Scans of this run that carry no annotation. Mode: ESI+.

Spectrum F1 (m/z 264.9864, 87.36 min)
81.0143 [6], 83.0766 [3], 95.0646 [6], 97.0628 [4], 104.9957 [4], 109.0917 [4], 121.0009 [5], 122.9789 [6], 135.0762 [5], 137.0656 [5], 149.0259 [7], 151.1583 [5], 155.1038 [2], 163.1318 [4], 165.1411 [4], 176.9793 [7], 179.0433 [3], 181.0911 [5], 191.1930 [3], 195.1587 [3], 201.1656 [4], 204.1987 [3], 205.0338 [13], 206.1837 [3], 207.1570 [5], 208.1905 [2], 219.1755 [6], 221.0634 [3], 222.1507 [3], 223.0920 [5], 229.2547 [4], 237.1913 [3], 246.2194 [18], 247.2061 [100], 248.1838 [6]

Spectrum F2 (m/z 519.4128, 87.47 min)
195.0978 [4], 253.1742 [10], 279.2424 [4], 313.2395 [4], 361.1794 [7], 369.2200 [6], 371.2057 [4], 379.4061 [5], 387.2877 [5], 395.2115 [4], 403.4848 [4], 415.3936 [4], 431.3796 [7], 433.3321 [8], 434.0342 [8], 435.2121 [17], 437.1915 [19], 438.1234 [5], 442.4961 [4], 443.4704 [5], 445.5464 [12], 457.3473 [9], 459.2820 [43], 460.2217 [11], 461.2797 [40], 462.3222 [6], 473.4985 [6], 475.3181 [13], 477.4114 [9], 480.9203 [6], 483.5488 [12], 485.4471 [4], 487.3573 [7], 501.4515 [100], 502.3934 [29], 510.9942 [5]

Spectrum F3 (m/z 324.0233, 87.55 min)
123.0775 [6], 149.0969 [7], 151.0822 [5], 174.9523 [8], 178.9599 [15], 180.0186 [15], 194.0324 [7], 207.2112 [6], 210.1189 [6], 221.8987 [8], 223.1411 [5], 226.2480 [7], 235.2045 [12], 236.0555 [15], 239.0276 [27], 246.0502 [6], 250.0515 [5], 252.2223 [5], 253.2651 [6], 262.2132 [6], 263.2829 [45], 263.9995 [70], 264.9318 [48], 266.0321 [21], 267.1408 [9], 268.2312 [6], 278.1425 [12], 280.1681 [9], 281.1758 [19], 282.1673 [9], 287.2967 [9], 288.1134 [11], 296.2822 [9], 305.2084 [82], 306.1724 [100], 307.1168 [25]

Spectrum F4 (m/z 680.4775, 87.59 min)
367.8523 [9], 470.5301 [7], 492.1883 [6], 516.2527 [7], 533.4993 [6], 536.9997 [9], 540.4153 [6], 548.7581 [8], 561.6223 [6], 563.3656 [10], 564.4512 [8], 567.6429 [6], 595.3531 [42], 596.2709 [11], 598.3798 [23], 599.2341 [16], 602.4483 [6], 603.5519 [7], 608.5245 [8], 618.7636 [6], 619.6920 [9], 620.5152 [41], 621.4269 [16], 622.4435 [44], 623.3869 [13], 624.4937 [41], 634.6993 [7], 635.5432 [6], 636.6676 [7], 638.3163 [5], 644.4758 [7], 645.7039 [20], 661.5261 [7], 662.5651 [100], 663.5839 [77], 671.7354 [7]

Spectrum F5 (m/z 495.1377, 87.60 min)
259.0644 [100], 383.1399 [13], 439.2024 [44]

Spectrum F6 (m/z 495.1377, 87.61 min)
259.0244 [100], 383.2162 [4], 407.3846 [3], 409.4076 [2], 410.1751 [2], 413.1820 [8], 421.3214 [3], 434.7593 [5], 435.3969 [9], 436.3401 [2], 437.3055 [5], 439.2274 [78], 453.2374 [3], 459.3289 [3], 476.5177 [8], 477.4422 [16], 478.4280 [2]

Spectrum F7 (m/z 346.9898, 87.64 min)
123.1069 [9], 161.0619 [5], 179.0849 [6], 180.8748 [8], 186.9043 [26], 193.1633 [5], 203.1440 [7], 207.1484 [4], 209.1322 [14], 217.1039 [8], 221.2678 [5], 227.1447 [5], 229.0729 [14], 229.9301 [4], 241.1994 [4], 259.2255 [8], 262.0789 [6], 264.9934 [20], 269.2041 [5], 273.2227 [9], 277.2127 [8], 284.1819 [6], 287.1330 [46], 288.2177 [8], 289.1607 [23], 290.1844 [5], 291.1263 [7], 301.2540 [8], 303.2669 [14], 305.1360 [19], 311.2305 [7], 328.2268 [4], 329.2814 [100], 330.1859 [19], 341.1467 [7], 344.2547 [5]

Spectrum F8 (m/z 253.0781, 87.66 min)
97.0978 [2], 98.1302 [3], 122.9955 [5], 135.0080 [2], 137.0284 [2], 138.0627 [11], 150.9224 [5], 168.9638 [9], 175.1880 [3], 177.0935 [4], 178.0897 [3], 179.1113 [3], 192.9234 [52], 194.1628 [4], 195.0714 [12], 196.1241 [21], 197.1324 [2], 207.1427 [5], 209.1280 [3], 210.9214 [100], 217.1348 [11], 225.1430 [3], 235.1248 [79], 236.1291 [16]

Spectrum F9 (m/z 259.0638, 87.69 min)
113.0835 [4], 123.0675 [3], 137.0536 [4], 146.0667 [2], 151.0895 [3], 155.0199 [2], 156.8903 [69], 163.0935 [2], 169.0721 [2], 170.1149 [3], 175.0862 [3], 176.9828 [25], 181.0812 [7], 184.0899 [5], 184.9694 [4], 189.1096 [4], 191.0046 [2], 195.1231 [7], 198.0799 [12], 199.0581 [29], 201.2397 [9], 203.0184 [12], 213.0989 [7], 215.1677 [6], 216.9462 [100], 222.1258 [3], 223.0661 [7], 229.1502 [4], 230.1683 [5], 232.0786 [4], 240.2597 [22], 241.2452 [74], 242.1425 [19], 243.2479 [2]

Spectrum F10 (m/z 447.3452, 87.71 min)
85.0339 [32], 99.0492 [26], 141.0563 [89], 148.9615 [11], 287.0200 [2], 287.9337 [3], 289.1270 [100], 307.1991 [43], 387.3255 [3], 429.4042 [9], 431.2106 [4]

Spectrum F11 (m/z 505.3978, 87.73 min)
179.0325 [3], 207.0715 [3], 305.1464 [3], 341.1717 [3], 348.9244 [3], 359.2240 [3], 361.2990 [3], 370.9632 [3], 387.7191 [3], 388.9604 [5], 391.2755 [5], 403.3443 [7], 408.3324 [3], 415.2066 [3], 417.3501 [8], 419.8306 [13], 420.8673 [9], 423.0718 [18], 424.1998 [3], 431.1111 [4], 432.0632 [4], 442.4007 [3], 443.2678 [5], 445.2187 [37], 446.5340 [5], 447.3459 [14], 448.2125 [3], 463.4010 [5], 469.4397 [8], 477.5814 [3], 486.7416 [5], 487.4725 [100], 488.4826 [21], 489.3260 [6], 496.9079 [25], 497.5820 [3]

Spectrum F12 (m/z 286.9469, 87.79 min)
104.9920 [100], 177.0671 [8], 204.9562 [3], 205.0447 [3]

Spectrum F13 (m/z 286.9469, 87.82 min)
96.9463 [2], 104.8961 [100], 109.0265 [3], 129.0118 [2], 137.1044 [3], 155.1021 [3], 166.1074 [4], 175.0533 [3], 195.1207 [4], 197.1721 [3], 199.1703 [3], 200.8052 [3], 205.0940 [19], 213.0733 [5], 225.1526 [2], 226.1299 [2], 227.0880 [10], 228.1769 [2], 229.0414 [9], 240.1659 [3], 241.2098 [6], 245.0698 [8], 246.1901 [3], 259.2672 [2], 268.1861 [9], 269.2307 [35], 270.1878 [9], 277.3310 [2]

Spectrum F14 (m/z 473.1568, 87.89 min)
93.0112 [4], 103.0752 [8], 104.9921 [11], 114.1222 [3], 116.9678 [18], 123.0414 [5], 181.0837 [6], 195.0359 [100], 197.0774 [4], 209.0783 [8], 237.0822 [20], 296.9419 [11], 304.0383 [4], 305.0927 [14], 344.1933 [5], 361.1568 [69], 385.1760 [4], 385.2283 [4], 417.2188 [76]

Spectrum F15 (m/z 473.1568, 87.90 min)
195.0311 [12], 237.0324 [100], 255.1697 [3], 287.0916 [4], 289.0977 [2], 291.0311 [4], 301.2893 [2], 311.1674 [3], 343.2569 [3], 347.3470 [2], 355.1785 [3], 359.3405 [3], 363.1724 [3], 369.1402 [3], 385.2696 [4], 387.1541 [3], 388.1016 [5], 389.1181 [2], 391.2024 [8], 399.2741 [3], 409.2269 [2], 411.4789 [3], 413.2208 [15], 414.2913 [3], 415.3701 [9], 417.2140 [82], 429.1737 [4], 431.2734 [5], 436.7503 [3], 437.4473 [3], 445.5018 [3], 454.4389 [15], 455.3501 [27], 456.1959 [12], 464.0804 [3], 464.9891 [4]

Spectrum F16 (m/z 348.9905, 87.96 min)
109.1094 [8], 111.1096 [5], 120.9926 [4], 125.0761 [4], 151.0664 [6], 167.0670 [6], 177.2071 [7], 187.0759 [9], 191.1401 [4], 195.1226 [9], 205.1110 [3], 206.1021 [4], 219.1461 [3], 231.0920 [4], 235.1999 [10], 243.1265 [5], 246.0181 [4], 247.1717 [5], 261.1989 [10], 265.2675 [3], 266.9557 [23], 275.3378 [7], 285.2162 [5], 289.2007 [25], 291.0711 [24], 292.2651 [4], 303.3688 [6], 305.2505 [7], 306.2195 [4], 307.2671 [9], 313.3172 [11], 321.2781 [5], 330.2704 [6], 331.3707 [100], 332.2910 [17], 340.2325 [11]

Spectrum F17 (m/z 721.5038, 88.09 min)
184.0730 [100], 185.0766 [14], 197.8536 [5], 198.0928 [6], 226.8484 [5], 252.9654 [5], 351.6915 [7], 400.9968 [11], 440.2501 [5], 466.4590 [7], 519.4975 [5], 530.3961 [7], 630.1738 [6], 645.8063 [6], 660.6720 [6]

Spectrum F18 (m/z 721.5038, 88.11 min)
184.1204 [23], 356.9391 [14], 437.4166 [10], 454.3321 [10], 463.4875 [10], 469.5233 [12], 475.4766 [9], 505.3780 [11], 507.5552 [10], 517.5618 [10], 533.4919 [14], 539.1629 [12], 547.4915 [19], 557.3453 [11], 575.7437 [21], 595.6670 [11], 597.6410 [18], 631.2908 [9], 633.6071 [16], 636.3562 [23], 637.3561 [24], 638.9278 [20], 639.6262 [24], 643.8344 [14], 660.9551 [33], 661.6614 [74], 662.8565 [46], 663.6627 [45], 674.2891 [13], 677.6346 [12], 685.7783 [16], 691.5790 [11], 702.7136 [19], 703.7103 [100], 704.6285 [29], 705.6650 [11]

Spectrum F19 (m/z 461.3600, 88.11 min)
95.0845 [7], 98.9168 [6], 138.0641 [6], 149.0230 [100], 164.1368 [6], 179.0267 [15], 181.0826 [8], 183.0617 [6], 190.0960 [6], 201.8363 [5], 255.1203 [11], 313.1640 [9], 401.2435 [9], 443.3890 [8]

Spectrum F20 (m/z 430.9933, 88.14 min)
98.9838 [100], 104.9920 [59], 123.1143 [2], 133.0886 [2], 149.0445 [3], 155.1500 [2], 184.9854 [4], 186.9955 [4], 192.9068 [3], 208.9529 [51], 210.9499 [22], 300.3299 [2], 311.2940 [69], 312.2977 [14], 314.9201 [3], 320.9186 [8], 342.0166 [3], 343.0152 [9], 348.9951 [2], 361.0235 [4], 371.1534 [2], 391.8555 [3], 413.2921 [2]

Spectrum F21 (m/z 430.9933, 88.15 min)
104.9210 [9], 208.9649 [5], 237.0437 [25], 247.0681 [5], 258.9851 [8], 269.1636 [4], 307.1434 [4], 311.2853 [100], 312.3356 [23], 317.1643 [4], 318.9326 [46], 320.9209 [93], 325.0681 [5], 327.3351 [4], 331.2088 [4], 341.1640 [6], 342.0572 [4], 343.1372 [20], 346.2053 [10], 348.9526 [51], 357.1272 [8], 370.4027 [11], 371.2616 [26], 372.1404 [11], 373.1819 [25], 374.1127 [5], 375.3239 [5], 386.8979 [8], 388.2046 [5], 389.1637 [9], 395.4350 [5], 403.3234 [4], 412.3232 [19], 413.3394 [52], 414.2388 [12], 422.0909 [5]

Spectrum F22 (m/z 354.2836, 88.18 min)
103.0064 [100], 174.9887 [58], 181.0385 [2], 269.1416 [2], 272.0293 [3], 273.0812 [3], 280.2745 [2], 294.1573 [7], 295.2328 [3], 296.0870 [3], 297.1058 [2], 318.2015 [3], 336.2006 [22], 337.1902 [37]

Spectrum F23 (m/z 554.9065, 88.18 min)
104.9921 [25], 117.9352 [11], 134.0965 [11], 186.8130 [13], 207.9117 [11], 210.0018 [12], 218.1534 [11], 227.0399 [13], 234.8112 [11], 260.1422 [10], 277.0256 [11], 289.8045 [11], 297.3343 [19], 325.1647 [15], 333.1958 [10], 364.1350 [12], 374.3401 [11], 413.9214 [28], 421.2816 [11], 423.2305 [13], 435.4402 [11], 436.9355 [100], 486.5353 [10], 495.2929 [24]

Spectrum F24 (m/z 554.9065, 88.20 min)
270.2114 [7], 295.2414 [6], 297.2939 [5], 309.2870 [9], 314.2229 [7], 318.1445 [6], 339.3137 [5], 353.3040 [6], 365.3725 [10], 367.2705 [13], 369.1874 [7], 381.3811 [11], 383.3300 [8], 384.2623 [6], 397.2362 [6], 415.2729 [6], 425.2808 [13], 467.4379 [10], 469.3279 [18], 470.3442 [26], 473.0379 [26], 480.4632 [5], 481.3627 [16], 494.2714 [38], 495.2503 [79], 496.5337 [22], 497.3509 [53], 510.5269 [9], 511.5201 [5], 518.4114 [7], 519.4310 [8], 525.4416 [7], 536.6257 [71], 537.6273 [100], 538.4021 [18], 546.9898 [7]

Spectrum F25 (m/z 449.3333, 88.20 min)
104.9926 [64], 138.0010 [44], 142.9025 [40], 149.0232 [100], 150.0264 [56], 165.0995 [34], 179.0267 [61], 181.9100 [32], 217.0524 [39], 251.2530 [39], 298.8020 [35], 361.2767 [40], 405.1270 [41], 443.3812 [38]

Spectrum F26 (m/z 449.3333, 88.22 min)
85.0022 [10], 99.1009 [8], 140.9875 [22], 142.0876 [18], 149.1118 [5], 261.1353 [6], 267.0078 [6], 289.1725 [12], 290.1019 [22], 291.1798 [31], 307.2100 [6], 308.2010 [10], 309.2710 [13], 321.2634 [6], 343.2495 [5], 347.1290 [8], 349.2522 [8], 361.3227 [7], 364.1809 [6], 365.0003 [6], 367.0791 [14], 367.9752 [6], 375.3171 [5], 389.2075 [46], 390.0440 [7], 391.2276 [26], 392.2036 [7], 403.3158 [13], 405.3905 [6], 413.3926 [11], 414.4082 [5], 430.1079 [5], 431.3373 [100], 432.3685 [28], 433.2869 [6], 440.7776 [5]

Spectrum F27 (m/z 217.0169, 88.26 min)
59.0823 [8], 115.0058 [7], 129.1348 [3], 134.9874 [3], 139.0273 [2], 155.0484 [28], 157.0094 [100], 157.9631 [7], 161.1105 [3], 172.9914 [62], 174.9053 [12], 175.8979 [6], 180.9611 [2], 188.1785 [3], 189.0750 [5], 198.1844 [7], 199.0872 [42]

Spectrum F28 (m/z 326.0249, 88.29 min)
98.9838 [17], 153.0696 [2], 163.0340 [4], 174.9917 [4], 216.9884 [3], 223.9945 [28], 224.9786 [56], 233.0361 [6], 245.1483 [3], 249.9740 [12], 251.0463 [3], 266.0052 [18], 266.9863 [100], 267.0107 [21], 267.9935 [6]

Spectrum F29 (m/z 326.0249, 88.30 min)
89.1139 [2], 123.0282 [6], 133.0613 [5], 137.0642 [4], 163.0523 [2], 174.9734 [7], 177.1333 [5], 183.0578 [3], 195.1372 [3], 197.0970 [10], 239.2204 [7], 241.2773 [2], 245.0753 [13], 249.2751 [2], 250.2625 [3], 251.0640 [38], 252.2292 [3], 253.2737 [7], 266.2193 [8], 267.0330 [100], 267.9515 [6], 269.0340 [9], 283.2228 [4], 284.3022 [4], 285.1974 [7], 291.3148 [8], 295.3122 [3], 298.2904 [2], 308.3367 [9], 309.2602 [33], 310.3379 [9], 317.9328 [2]

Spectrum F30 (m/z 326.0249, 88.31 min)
222.9941 [2], 223.9778 [5], 224.9786 [18], 265.0043 [3], 266.0055 [43], 266.9890 [100]

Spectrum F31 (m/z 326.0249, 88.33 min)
127.1675 [2], 139.1134 [3], 152.0812 [2], 153.1822 [4], 180.9993 [4], 182.0830 [2], 193.1784 [6], 196.1006 [3], 207.2633 [3], 209.0908 [3], 210.1154 [3], 225.1573 [2], 227.1486 [3], 233.2152 [5], 237.1986 [2], 238.1257 [5], 239.2147 [3], 241.0685 [4], 244.0776 [5], 246.1401 [2], 249.1776 [2], 251.0497 [3], 252.1437 [5], 263.1719 [4], 265.3124 [20], 266.0051 [100], 267.0721 [30], 268.1955 [8], 280.2053 [3], 281.1555 [3], 283.1336 [3], 284.2476 [7], 285.1388 [2], 307.3242 [31], 308.2729 [43], 309.2881 [14]

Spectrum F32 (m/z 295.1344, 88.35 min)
109.1325 [3], 123.1006 [8], 125.0249 [2], 137.1031 [9], 139.0891 [3], 147.0026 [3], 149.1041 [6], 155.1201 [3], 159.1519 [2], 165.1822 [4], 167.1434 [3], 175.1140 [3], 177.1856 [10], 178.9543 [17], 181.1374 [5], 193.1064 [4], 207.2033 [11], 209.0905 [2], 219.1877 [2], 223.0233 [6], 230.9582 [2], 235.1985 [23], 236.2923 [4], 237.0862 [41], 238.2662 [3], 239.2396 [3], 241.2173 [3], 249.2741 [16], 251.2202 [5], 252.1681 [4], 253.1748 [10], 254.1400 [3], 265.2155 [4], 276.2890 [8], 277.2125 [100], 278.2450 [14]

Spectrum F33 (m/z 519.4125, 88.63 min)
123.0066 [4], 269.0093 [4], 281.2484 [4], 305.2696 [6], 313.1754 [4], 321.2202 [4], 333.2618 [4], 367.8429 [4], 387.2873 [4], 407.2205 [5], 413.0626 [5], 421.1953 [4], 431.3468 [7], 434.2012 [12], 435.1694 [19], 437.1958 [16], 438.0127 [6], 445.2946 [15], 451.0885 [5], 456.6606 [5], 457.6642 [7], 459.2109 [43], 460.4873 [8], 461.2540 [21], 463.4459 [4], 473.3646 [7], 475.3861 [10], 476.6765 [7], 477.3440 [10], 483.3507 [9], 484.5224 [4], 491.5852 [5], 501.4517 [100], 502.4524 [20], 503.4387 [4], 510.5039 [8]

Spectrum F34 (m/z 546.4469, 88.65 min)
273.1162 [3], 275.1409 [3], 289.1060 [3], 290.2185 [3], 364.1995 [3], 372.0162 [3], 382.0941 [4], 387.2057 [3], 397.0473 [2], 403.2882 [3], 429.4551 [4], 440.2738 [2], 442.2376 [3], 446.5078 [3], 447.4241 [13], 458.2108 [7], 459.4257 [3], 461.2690 [12], 464.1468 [4], 465.1501 [11], 469.1740 [3], 475.0951 [4], 483.3067 [4], 486.3322 [15], 487.1620 [10], 488.2905 [12], 489.3184 [6], 490.4619 [3], 503.2998 [4], 504.3119 [6], 510.3138 [8], 511.3990 [5], 528.4003 [53], 529.4261 [100], 530.4111 [4], 537.8281 [8]

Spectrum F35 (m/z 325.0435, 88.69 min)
123.0765 [4], 137.0051 [4], 151.1172 [4], 165.0952 [3], 177.1272 [5], 179.1539 [4], 181.0734 [8], 184.9756 [4], 193.1270 [7], 207.1975 [5], 209.1101 [3], 211.1232 [5], 219.1135 [4], 223.0735 [4], 225.1031 [4], 227.2760 [3], 235.1146 [4], 236.2746 [3], 237.1423 [14], 241.1514 [4], 243.0703 [11], 251.1725 [10], 263.2921 [6], 264.9252 [100], 266.0535 [24], 267.1369 [27], 268.2906 [5], 271.2899 [4], 279.2135 [10], 281.1465 [5], 283.1022 [18], 289.2832 [14], 297.2330 [4], 306.2380 [19], 307.2223 [92], 308.2209 [7]

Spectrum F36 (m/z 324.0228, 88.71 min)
150.1951 [6], 165.2143 [4], 179.0928 [15], 180.1062 [10], 181.1232 [5], 191.2301 [4], 193.0636 [5], 207.1976 [6], 209.0141 [10], 211.2224 [5], 223.2705 [7], 224.1875 [4], 235.2602 [13], 239.1096 [22], 240.2530 [4], 246.3012 [4], 250.2308 [7], 251.2154 [7], 261.1643 [10], 263.1777 [25], 264.0368 [57], 265.0618 [40], 266.2483 [15], 268.2546 [9], 278.3043 [9], 279.1860 [5], 280.1463 [8], 281.1724 [5], 282.1707 [25], 288.3456 [4], 289.3012 [5], 295.3675 [11], 296.3333 [11], 305.3413 [66], 306.3490 [100], 307.2842 [29]

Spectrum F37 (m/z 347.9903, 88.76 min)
81.0597 [5], 107.9631 [5], 123.0771 [6], 137.1053 [5], 147.0500 [6], 163.1147 [5], 164.1672 [7], 166.1747 [7], 174.1406 [4], 178.0420 [10], 183.0381 [7], 233.2650 [8], 259.2201 [10], 260.2397 [13], 261.2691 [5], 262.0247 [5], 263.0936 [12], 266.2393 [9], 273.1286 [8], 274.1962 [6], 275.1956 [6], 276.2965 [5], 288.1441 [62], 289.2668 [4], 290.1959 [18], 292.3472 [4], 304.2490 [10], 306.1627 [22], 313.0128 [15], 316.2689 [6], 319.3055 [13], 320.3484 [7], 330.3105 [100], 331.2957 [25], 332.1877 [7], 334.9647 [4]

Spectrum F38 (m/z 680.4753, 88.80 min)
477.4571 [7], 484.8334 [4], 495.9993 [5], 522.4440 [6], 524.3627 [4], 532.5663 [5], 537.7921 [7], 540.4760 [10], 547.5186 [4], 561.4228 [5], 568.4403 [9], 580.2379 [8], 593.4119 [10], 595.3085 [23], 596.2040 [7], 597.5236 [5], 598.6106 [10], 599.4306 [6], 604.6155 [5], 618.4225 [5], 619.9038 [10], 620.7302 [40], 621.7162 [8], 622.6573 [30], 623.5225 [7], 624.5301 [18], 629.0270 [7], 635.5439 [4], 636.5583 [5], 638.4897 [7], 644.7502 [7], 645.7300 [5], 662.5564 [100], 663.6226 [40], 664.3727 [5], 671.8243 [4]

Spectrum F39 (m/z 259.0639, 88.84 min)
112.0038 [2], 132.9036 [7], 137.0512 [3], 138.1645 [3], 155.8840 [3], 156.9509 [42], 161.0549 [6], 164.1379 [3], 171.1091 [2], 174.1396 [5], 175.1342 [4], 177.0393 [15], 184.1666 [3], 185.2385 [7], 193.1808 [6], 199.2043 [35], 200.1366 [3], 201.2453 [10], 202.0830 [3], 213.2285 [3], 215.2074 [6], 217.1186 [100], 218.0185 [7], 223.1948 [4], 226.9930 [4], 229.1578 [4], 231.0923 [6], 240.2563 [17], 241.2014 [64], 242.2117 [18]

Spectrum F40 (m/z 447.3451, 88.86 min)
85.0473 [30], 99.0334 [26], 141.0334 [84], 148.9354 [9], 287.8998 [2], 289.0977 [100], 307.1757 [40], 387.3012 [3], 429.3819 [10], 431.1102 [4]

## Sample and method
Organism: Homo sapiens
Instrument: LTQ Orbitrap Velos
Material: Calu-3 2B4 cells
Treatment: icMERS-CoV infection
Time: 12 hours
Method: lipidomics, positive mode
Title: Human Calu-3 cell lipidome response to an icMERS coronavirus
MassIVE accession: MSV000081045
